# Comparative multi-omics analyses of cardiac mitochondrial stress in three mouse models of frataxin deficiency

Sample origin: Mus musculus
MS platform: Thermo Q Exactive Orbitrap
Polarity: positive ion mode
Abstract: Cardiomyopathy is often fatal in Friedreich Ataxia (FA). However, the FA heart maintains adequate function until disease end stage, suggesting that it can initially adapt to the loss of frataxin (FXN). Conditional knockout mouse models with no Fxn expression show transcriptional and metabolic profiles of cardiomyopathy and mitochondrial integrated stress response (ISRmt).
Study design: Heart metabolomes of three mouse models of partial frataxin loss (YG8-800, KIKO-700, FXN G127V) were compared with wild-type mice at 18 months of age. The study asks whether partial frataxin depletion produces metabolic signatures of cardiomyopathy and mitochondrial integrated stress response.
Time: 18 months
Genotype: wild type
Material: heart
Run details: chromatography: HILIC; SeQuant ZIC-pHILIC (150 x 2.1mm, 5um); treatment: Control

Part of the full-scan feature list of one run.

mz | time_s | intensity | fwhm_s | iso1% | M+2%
153.066 | 27 | 3.2e4 | 9 | - | -
88.112 | 29 | 4.4e4 | 56 | - | -
158.096 | 41 | 2.9e5 | 9 | - | -
130.123 | 54 | 8.7e4 | 30 | - | -
83.063 | 81 | 4.0e4 | 22 | - | -
125.071 | 85 | 3.5e5 | 45 | - | -
115.123 | 92 | 5.0e4 | 26 | - | -
153.066 | 95 | 3.0e4 | 28 | - | -
128.953 | 99 | 1.6e5 | 96 | - | -
144.927 | 103 | 3.2e4 | 103 | - | -
536.165 | 108 | 1.0e5 | 9 | 47 | 31
610.184 | 108 | 8.6e4 | 9 | 54 | 36
449.348 | 110 | 2.2e5 | 11 | 27 | -
684.203 | 110 | 7.8e4 | 9 | 61 | 47
758.221 | 110 | 6.5e4 | 11 | 78 | 46
430.243 | 110 | 4.4e4 | 9 | - | -
471.306 | 110 | 3.0e4 | 9 | - | -
398.241 | 111 | 1.7e5 | 11 | - | -
768.538 | 111 | 1.4e5 | 9 | 58 | 17
421.317 | 111 | 1.3e5 | 11 | 24 | -
392.254 | 111 | 5.5e4 | 12 | - | -
80.948 | 111 | 5.4e4 | 105 | - | -
414.215 | 111 | 4.9e4 | 11 | - | -
832.240 | 111 | 3.8e4 | 9 | 73 | 57
409.281 | 111 | 3.6e4 | 9 | - | -
432.238 | 112 | 1.2e5 | 12 | 30 | -
354.285 | 112 | 9.7e4 | 16 | 19 | -
473.264 | 114 | 4.1e4 | 9 | - | -
415.211 | 115 | 9.8e4 | 12 | 31 | -
445.233 | 115 | 7.5e4 | 9 | 31 | -
387.193 | 115 | 7.0e4 | 13 | - | -
288.289 | 117 | 4.5e5 | 13 | - | -
205.143 | 117 | 3.2e5 | 9 | 12 | -
404.206 | 117 | 2.9e5 | 12 | 24 | -
387.180 | 117 | 2.1e5 | 13 | 25 | -
222.170 | 117 | 1.6e5 | 9 | - | -
291.216 | 117 | 1.0e5 | 9 | - | -
195.138 | 117 | 6.0e4 | 9 | - | -
213.148 | 117 | 5.3e4 | 8 | - | -
409.162 | 117 | 4.2e4 | 9 | - | -
87.044 | 117 | 3.9e4 | 10 | - | -
716.936 | 117 | 3.5e4 | 6 | - | -
643.380 | 117 | 2.9e4 | 5 | - | -
384.295 | 119 | 1.9e5 | 13 | - | -
650.394 | 119 | 1.8e5 | 17 | - | -
308.243 | 119 | 1.3e5 | 9 | 17 | -
306.263 | 119 | 1.3e5 | 9 | - | -
288.180 | 119 | 9.0e4 | 8 | - | -
230.175 | 119 | 8.3e4 | 5 | - | -
445.288 | 119 | 6.2e4 | 5 | - | -
694.923 | 119 | 6.1e4 | 6 | - | -
367.269 | 119 | 5.9e4 | 6 | - | -
212.143 | 119 | 5.9e4 | 10 | - | -
324.238 | 119 | 4.1e4 | 6 | - | -
267.159 | 119 | 3.5e4 | 6 | - | -
251.164 | 119 | 3.2e4 | 5 | - | -
474.233 | 120 | 4.7e5 | 10 | 22 | -
288.253 | 120 | 4.0e5 | 14 | 19 | -
331.209 | 120 | 2.9e5 | 7 | - | -
233.175 | 120 | 2.8e5 | 9 | 13 | -
250.201 | 120 | 9.3e4 | 8 | - | -
465.285 | 120 | 8.2e4 | 11 | 61 | -
607.372 | 120 | 6.6e4 | 9 | - | -
249.133 | 120 | 6.4e4 | 7 | - | -
231.134 | 120 | 4.7e4 | 5 | - | -
84.064 | 121 | 3.8e5 | 73 | - | -
628.382 | 121 | 2.9e5 | 11 | 42 | -
277.100 | 121 | 1.6e5 | 7 | - | -
672.408 | 121 | 1.4e5 | 11 | 60 | -
371.181 | 121 | 1.3e5 | 9 | - | -
251.121 | 121 | 8.3e4 | 9 | - | -
266.160 | 121 | 8.2e4 | 5 | - | -
191.164 | 121 | 7.6e4 | 5 | - | -
443.774 | 121 | 6.0e4 | 6 | - | -
421.259 | 122 | 2.5e5 | 15 | 57 | -
585.375 | 122 | 1.4e5 | 14 | - | -
221.139 | 122 | 1.3e5 | 7 | - | -
737.434 | 122 | 1.1e5 | 12 | 46 | -
824.482 | 122 | 9.3e4 | 16 | - | -
650.896 | 122 | 8.6e4 | 12 | - | -
238.020 | 122 | 7.7e4 | 19 | - | -
868.510 | 122 | 4.6e4 | 6 | - | -
781.461 | 122 | 4.0e4 | 7 | - | -
443.272 | 124 | 2.5e5 | 7 | - | -
116.061 | 124 | 1.6e5 | 6 | - | -
399.747 | 124 | 1.4e5 | 12 | - | -
258.958 | 124 | 1.4e5 | 7 | - | -
238.993 | 124 | 1.4e5 | 11 | - | -
496.303 | 124 | 1.3e5 | 11 | - | -
123.080 | 124 | 9.3e4 | 15 | - | -
234.134 | 125 | 3.1e5 | 8 | - | -
299.984 | 125 | 2.9e5 | 7 | - | -
128.061 | 125 | 2.0e5 | 7 | - | -
173.081 | 125 | 1.2e5 | 5 | - | -
653.414 | 125 | 6.9e4 | 7 | - | -
152.026 | 126 | 4.8e5 | 15 | 12 | 28
692.406 | 126 | 4.6e5 | 15 | - | -
584.356 | 126 | 3.4e5 | 13 | - | -
115.053 | 126 | 3.3e5 | 7 | - | -
562.343 | 126 | 2.4e5 | 16 | 98 | -
377.232 | 126 | 1.9e5 | 15 | - | -
268.211 | 126 | 1.7e5 | 8 | - | -
153.070 | 126 | 1.5e5 | 20 | - | -
401.262 | 126 | 1.4e5 | 10 | - | -
379.248 | 126 | 1.3e5 | 10 | - | -
207.159 | 126 | 1.1e5 | 8 | - | -
209.049 | 126 | 9.9e4 | 6 | - | -
540.330 | 127 | 3.5e5 | 12 | 55 | -
273.167 | 127 | 3.5e5 | 8 | - | -
399.246 | 127 | 3.2e5 | 12 | - | -
736.431 | 127 | 2.8e5 | 16 | - | -
164.136 | 127 | 1.2e5 | 10 | - | -
190.050 | 127 | 8.0e4 | 20 | - | -
137.014 | 127 | 6.5e4 | 15 | - | -
475.190 | 127 | 6.2e4 | 15 | - | -
238.076 | 128 | 4.7e5 | 9 | - | -
606.369 | 128 | 3.5e5 | 13 | 51 | -
608.385 | 128 | 3.4e5 | 15 | 41 | -
151.030 | 128 | 3.2e5 | 15 | - | -
652.410 | 128 | 2.9e5 | 11 | - | -
518.316 | 128 | 2.2e5 | 17 | - | -
116.061 | 128 | 2.1e5 | 11 | - | -
780.456 | 128 | 1.9e5 | 10 | - | -
696.436 | 128 | 1.3e5 | 12 | - | -
143.085 | 128 | 5.2e4 | 17 | - | -
238.126 | 130 | 4.1e5 | 9 | - | -
165.046 | 130 | 3.9e5 | 16 | - | -
238.140 | 130 | 2.1e5 | 12 | - | -
238.194 | 130 | 1.7e5 | 12 | - | -
129.069 | 130 | 1.3e5 | 17 | - | -
154.077 | 130 | 1.2e5 | 7 | - | -
474.291 | 130 | 1.2e5 | 16 | - | -
521.256 | 130 | 6.1e4 | 12 | - | -
118.065 | 130 | 5.3e4 | 14 | - | -
648.380 | 131 | 5.1e5 | 15 | 39 | -
325.221 | 131 | 2.1e5 | 9 | - | -
238.001 | 131 | 1.8e5 | 12 | - | -
584.858 | 131 | 1.7e5 | 20 | - | -
693.409 | 131 | 1.5e5 | 11 | - | -
602.035 | 131 | 1.1e5 | 14 | - | -
84.057 | 131 | 1.0e5 | 24 | - | -
146.117 | 132 | 3.7e5 | 8 | - | -
180.102 | 132 | 2.4e5 | 9 | - | -
128.061 | 132 | 1.9e5 | 7 | - | -
248.083 | 132 | 1.8e5 | 14 | - | -
186.112 | 132 | 5.4e4 | 5 | - | -
191.043 | 133 | 2.2e5 | 18 | - | -
167.007 | 133 | 2.2e5 | 8 | - | -
141.010 | 133 | 1.7e5 | 16 | - | -
138.994 | 133 | 1.2e5 | 11 | - | -
140.026 | 133 | 1.2e5 | 8 | - | -
168.081 | 133 | 8.9e4 | 16 | - | -
183.102 | 133 | 3.5e4 | 8 | - | -
222.068 | 135 | 2.6e5 | 10 | - | -
225.081 | 135 | 2.5e5 | 14 | - | -
120.081 | 135 | 8.3e4 | 8 | - | -
227.078 | 135 | 7.9e4 | 9 | - | -
181.170 | 135 | 7.6e4 | 10 | - | -
182.036 | 135 | 5.5e4 | 10 | - | -
236.084 | 136 | 1.4e5 | 10 | - | -
122.096 | 136 | 8.7e4 | 14 | - | -
437.235 | 136 | 7.2e4 | 8 | - | -
144.093 | 136 | 6.0e4 | 11 | - | -
195.185 | 136 | 5.9e4 | 13 | - | -
238.060 | 136 | 4.9e4 | 5 | - | -
210.170 | 137 | 3.5e5 | 8 | - | -
215.125 | 137 | 2.5e5 | 8 | - | -
164.074 | 137 | 2.5e5 | 8 | - | -
138.066 | 137 | 1.4e5 | 284 | - | -
117.091 | 137 | 9.6e4 | 6 | - | -
203.139 | 137 | 9.1e4 | 8 | - | -
179.091 | 137 | 7.3e4 | 5 | - | -
477.230 | 137 | 7.0e4 | 6 | - | -
496.805 | 137 | 5.6e4 | 8 | - | -
108.068 | 137 | 5.5e4 | 18 | - | -
168.138 | 137 | 4.7e4 | 13 | - | -
432.263 | 137 | 3.9e4 | 8 | - | -
472.275 | 138 | 3.9e5 | 10 | 25 | -
165.031 | 138 | 3.6e5 | 6 | - | -
182.058 | 138 | 3.0e5 | 8 | - | -
206.058 | 138 | 2.3e5 | 6 | - | -
182.154 | 138 | 2.3e5 | 11 | 14 | -
371.227 | 138 | 2.1e5 | 10 | 31 | -
257.094 | 138 | 1.7e5 | 20 | - | -
318.002 | 138 | 1.4e5 | 9 | - | -
393.209 | 138 | 1.4e5 | 9 | - | -
276.975 | 138 | 1.2e5 | 8 | - | -
362.217 | 138 | 6.5e4 | 8 | - | -
215.157 | 138 | 5.2e4 | 19 | - | -
488.223 | 138 | 5.0e4 | 9 | - | -
207.124 | 138 | 4.8e4 | 221 | - | -
365.157 | 140 | 8.7e4 | 9 | - | -
218.175 | 140 | 7.5e4 | 9 | - | -
212.165 | 140 | 5.7e4 | 9 | - | -
208.074 | 140 | 5.3e4 | 6 | - | -
300.192 | 140 | 5.2e4 | 6 | - | -
167.154 | 140 | 4.9e4 | 15 | - | -
135.101 | 140 | 4.2e4 | 5 | - | -
139.075 | 140 | 4.2e4 | 10 | - | -
180.138 | 140 | 4.1e4 | 11 | - | -
292.949 | 140 | 4.0e4 | 5 | - | -
433.204 | 140 | 3.9e4 | 6 | - | -
428.249 | 141 | 2.3e5 | 11 | 22 | -
349.183 | 141 | 2.0e5 | 9 | 13 | -
267.116 | 141 | 1.6e5 | 13 | - | -
156.138 | 141 | 1.3e5 | 14 | - | -
204.138 | 141 | 1.0e5 | 13 | - | -
267.180 | 141 | 9.4e4 | 10 | - | -
219.113 | 141 | 8.6e4 | 10 | - | -
370.295 | 141 | 6.6e4 | 15 | - | -
153.138 | 141 | 5.7e4 | 22 | - | -
284.206 | 141 | 5.2e4 | 9 | - | -
354.285 | 141 | 5.0e4 | 202 | - | -
193.002 | 141 | 3.7e4 | 53 | - | -
441.332 | 142 | 9.8e4 | 23 | 31 | -
289.162 | 142 | 8.1e4 | 10 | - | -
202.086 | 142 | 4.8e4 | 8 | - | -
194.085 | 142 | 4.5e4 | 18 | - | -
650.394 | 142 | 3.7e4 | 10 | - | -
251.084 | 144 | 1.9e5 | 12 | - | -
223.052 | 144 | 9.9e4 | 20 | - | -
384.222 | 144 | 7.9e4 | 12 | - | -
155.081 | 144 | 6.7e4 | 14 | - | -
166.086 | 144 | 4.0e4 | 17 | - | -
344.210 | 144 | 3.9e4 | 9 | - | -
125.060 | 144 | 3.7e4 | 6 | - | -
207.017 | 144 | 3.5e4 | 42 | - | -
181.079 | 145 | 4.0e5 | 10 | 9 | -
221.169 | 145 | 1.0e5 | 15 | - | -
367.196 | 145 | 3.9e4 | 8 | - | -
190.144 | 145 | 3.3e4 | 9 | - | -
305.157 | 146 | 4.3e5 | 8 | 12 | -
136.062 | 146 | 4.1e5 | 9 | - | -
126.091 | 146 | 8.6e4 | 9 | - | -
321.131 | 146 | 8.0e4 | 8 | - | -
139.123 | 146 | 7.6e4 | 9 | - | -
152.107 | 146 | 7.6e4 | 18 | - | -
80.948 | 146 | 6.5e4 | 36 | - | -
558.348 | 146 | 5.7e4 | 14 | - | -
83.058 | 146 | 3.7e4 | 15 | - | -
326.197 | 146 | 3.7e4 | 6 | - | -
189.123 | 146 | 3.6e4 | 8 | - | -
228.096 | 146 | 3.4e4 | 8 | - | -
368.279 | 147 | 1.3e5 | 18 | 31 | -
196.097 | 147 | 1.1e5 | 9 | - | -
514.322 | 147 | 6.5e4 | 12 | - | -
154.123 | 147 | 6.5e4 | 19 | - | -
209.138 | 147 | 5.3e4 | 8 | - | -
107.967 | 147 | 4.8e4 | 18 | - | -
225.195 | 147 | 3.7e4 | 28 | - | -
262.238 | 147 | 3.0e4 | 8 | - | -
186.112 | 149 | 4.4e4 | 8 | - | -
198.168 | 149 | 4.1e4 | 26 | - | -
235.099 | 149 | 3.1e4 | 9 | - | -
344.279 | 150 | 1.3e5 | 18 | 27 | -
226.098 | 150 | 1.0e5 | 13 | - | -
198.149 | 150 | 4.9e4 | 15 | - | -
630.286 | 150 | 3.6e4 | 6 | - | -
71.990 | 150 | 3.2e4 | 5 | - | -
130.061 | 150 | 3.1e4 | 19 | - | -
151.087 | 150 | 3.0e4 | 17 | - | -
261.130 | 151 | 3.0e5 | 9 | 16 | -
221.148 | 151 | 6.9e4 | 12 | - | -
366.264 | 151 | 6.7e4 | 12 | - | -
140.107 | 151 | 6.5e4 | 9 | - | -
221.081 | 151 | 5.4e4 | 18 | - | -
184.169 | 151 | 5.3e4 | 14 | - | -
209.072 | 151 | 5.2e4 | 13 | - | -
221.022 | 151 | 4.3e4 | 24 | - | -
168.042 | 151 | 4.2e4 | 6 | - | -
151.015 | 151 | 4.1e4 | 8 | - | -
157.133 | 151 | 4.0e4 | 17 | - | -
137.065 | 151 | 3.7e4 | 22 | - | -
214.142 | 151 | 3.2e4 | 6 | - | -
323.170 | 151 | 3.2e4 | 8 | - | -
292.035 | 151 | 3.2e4 | 27 | - | -
340.196 | 151 | 3.0e4 | 8 | - | -
164.107 | 151 | 3.0e4 | 5 | - | -
105.069 | 151 | 3.0e4 | 8 | - | -
470.295 | 153 | 6.2e4 | 10 | 18 | -
197.054 | 153 | 4.5e4 | 10 | - | -
225.048 | 153 | 4.2e4 | 13 | - | -
277.104 | 153 | 4.2e4 | 6 | - | -
156.102 | 153 | 4.2e4 | 24 | - | -
207.039 | 153 | 3.5e4 | 19 | - | -
164.136 | 153 | 3.4e4 | 21 | - | -
369.165 | 154 | 1.9e5 | 12 | 15 | -
480.190 | 154 | 7.8e4 | 15 | - | -
442.217 | 154 | 6.4e4 | 10 | - | -
114.055 | 154 | 4.2e4 | 21 | - | -
136.048 | 154 | 3.7e4 | 15 | - | -
100.076 | 155 | 4.7e5 | 13 | 6 | -
221.096 | 155 | 2.9e5 | 22 | - | -
177.046 | 155 | 1.5e5 | 14 | 9 | 32
387.176 | 155 | 1.4e5 | 10 | 24 | -
205.042 | 155 | 1.0e5 | 15 | - | -
409.158 | 155 | 9.2e4 | 9 | - | -
162.076 | 155 | 3.2e4 | 11 | - | -
272.185 | 156 | 4.6e5 | 18 | 15 | -
174.149 | 156 | 4.3e5 | 13 | 13 | -
342.264 | 156 | 2.3e5 | 18 | 23 | -
157.083 | 156 | 1.7e5 | 6 | - | -
195.057 | 156 | 1.4e5 | 14 | 19 | -
404.202 | 156 | 1.1e5 | 10 | - | -
400.152 | 156 | 9.1e4 | 14 | 28 | 32
426.269 | 156 | 4.5e4 | 12 | - | -
260.095 | 156 | 4.1e4 | 8 | - | -
225.105 | 156 | 3.3e4 | 11 | - | -
136.062 | 158 | 4.2e5 | 8 | - | -
441.214 | 158 | 1.9e5 | 15 | - | -
340.248 | 158 | 9.7e4 | 14 | - | -
228.232 | 158 | 6.9e4 | 118 | - | -
123.092 | 158 | 5.2e4 | 10 | - | -
213.159 | 158 | 5.1e4 | 172 | - | -
163.086 | 158 | 4.9e4 | 8 | - | -
71.990 | 158 | 4.2e4 | 11 | - | -
504.209 | 158 | 4.0e4 | 13 | - | -
77.038 | 158 | 3.8e4 | 8 | - | -
138.091 | 159 | 3.4e5 | 5 | - | -
164.053 | 159 | 7.0e4 | 18 | - | -
274.048 | 159 | 6.0e4 | 5 | - | -
218.211 | 159 | 5.0e4 | 19 | - | -
170.117 | 159 | 4.1e4 | 27 | - | -
292.263 | 159 | 3.9e4 | 26 | - | -
233.078 | 159 | 3.9e4 | 8 | - | -
300.057 | 159 | 3.8e4 | 9 | - | -
205.078 | 159 | 3.4e4 | 17 | - | -
130.123 | 159 | 3.3e4 | 6 | - | -
374.238 | 159 | 3.3e4 | 8 | - | -
272.105 | 159 | 3.1e4 | 8 | - | -
212.149 | 160 | 5.4e5 | 8 | 10 | -
124.076 | 160 | 3.8e5 | 10 | 10 | -
128.107 | 160 | 1.5e5 | 28 | - | -
252.066 | 160 | 6.8e4 | 8 | - | -
133.086 | 160 | 4.1e4 | 5 | - | -
137.107 | 160 | 3.8e4 | 9 | - | -
177.112 | 160 | 3.0e4 | 6 | - | -
217.105 | 162 | 5.5e5 | 9 | 9 | -
82.052 | 162 | 3.5e5 | 10 | - | -
104.107 | 162 | 5.8e4 | 29 | - | -
224.103 | 162 | 5.7e4 | 17 | - | -
340.259 | 162 | 4.2e4 | 14 | - | -
456.280 | 162 | 3.0e4 | 10 | - | -
125.107 | 163 | 2.3e5 | 11 | 13 | -
332.170 | 163 | 7.4e4 | 10 | - | -
183.113 | 163 | 5.6e4 | 11 | - | -
382.243 | 163 | 4.8e4 | 8 | - | -
105.069 | 163 | 3.7e4 | 9 | - | -
204.058 | 164 | 1.1e5 | 40 | - | -
496.273 | 164 | 1.0e5 | 15 | 36 | -
242.085 | 164 | 5.9e4 | 15 | - | -
137.071 | 164 | 5.6e4 | 10 | - | -
420.097 | 164 | 5.1e4 | 6 | - | -
129.066 | 164 | 4.7e4 | 213 | - | -
140.011 | 164 | 4.5e4 | 6 | - | -
147.091 | 164 | 4.2e4 | 19 | - | -
266.059 | 164 | 3.9e4 | 6 | - | -
242.060 | 164 | 3.9e4 | 8 | - | -
199.050 | 164 | 3.8e4 | 6 | - | -
219.095 | 164 | 3.6e4 | 18 | - | -
209.138 | 164 | 3.4e4 | 8 | - | -
158.081 | 164 | 3.0e4 | 18 | - | -
130.086 | 165 | 3.1e5 | 5 | 14 | -
383.026 | 165 | 2.5e5 | 5 | - | -
218.982 | 165 | 2.3e5 | 8 | - | -
268.998 | 165 | 7.1e4 | 6 | - | -
172.097 | 165 | 5.6e4 | 10 | - | -
284.089 | 165 | 5.6e4 | 6 | - | -
212.068 | 165 | 5.0e4 | 6 | - | -
231.120 | 165 | 4.6e4 | 4 | - | -
151.015 | 165 | 4.3e4 | 8 | - | -
223.050 | 165 | 4.1e4 | 6 | - | -
147.066 | 165 | 3.9e4 | 8 | - | -
418.118 | 165 | 3.9e4 | 9 | - | -
221.138 | 165 | 3.7e4 | 10 | - | -
167.154 | 165 | 3.6e4 | 13 | - | -
254.115 | 165 | 3.5e4 | 8 | - | -
268.069 | 165 | 3.1e4 | 6 | - | -
192.042 | 165 | 3.0e4 | 5 | - | -
378.071 | 167 | 8.2e4 | 8 | - | -
558.247 | 167 | 5.9e4 | 18 | 34 | -
241.058 | 167 | 5.6e4 | 6 | - | -
110.060 | 167 | 5.1e4 | 13 | - | -
199.037 | 167 | 4.8e4 | 6 | - | -
189.073 | 168 | 7.7e4 | 6 | - | -
182.092 | 168 | 5.1e4 | 8 | - | -
139.087 | 168 | 4.8e4 | 17 | - | -
541.348 | 168 | 3.4e4 | 15 | - | -
388.305 | 168 | 3.0e4 | 14 | - | -
357.103 | 169 | 4.9e5 | 12 | 17 | 35
151.096 | 169 | 1.8e5 | 9 | - | -
386.290 | 169 | 9.8e4 | 15 | 22 | -
359.135 | 169 | 8.2e4 | 12 | - | -
262.110 | 169 | 5.0e4 | 8 | - | -
464.282 | 169 | 3.1e4 | 10 | - | -
134.081 | 170 | 1.3e5 | 6 | - | -
249.108 | 170 | 9.6e4 | 8 | - | -
271.090 | 170 | 9.0e4 | 8 | - | -
255.065 | 170 | 6.7e4 | 9 | - | -
517.330 | 170 | 6.6e4 | 12 | 28 | -
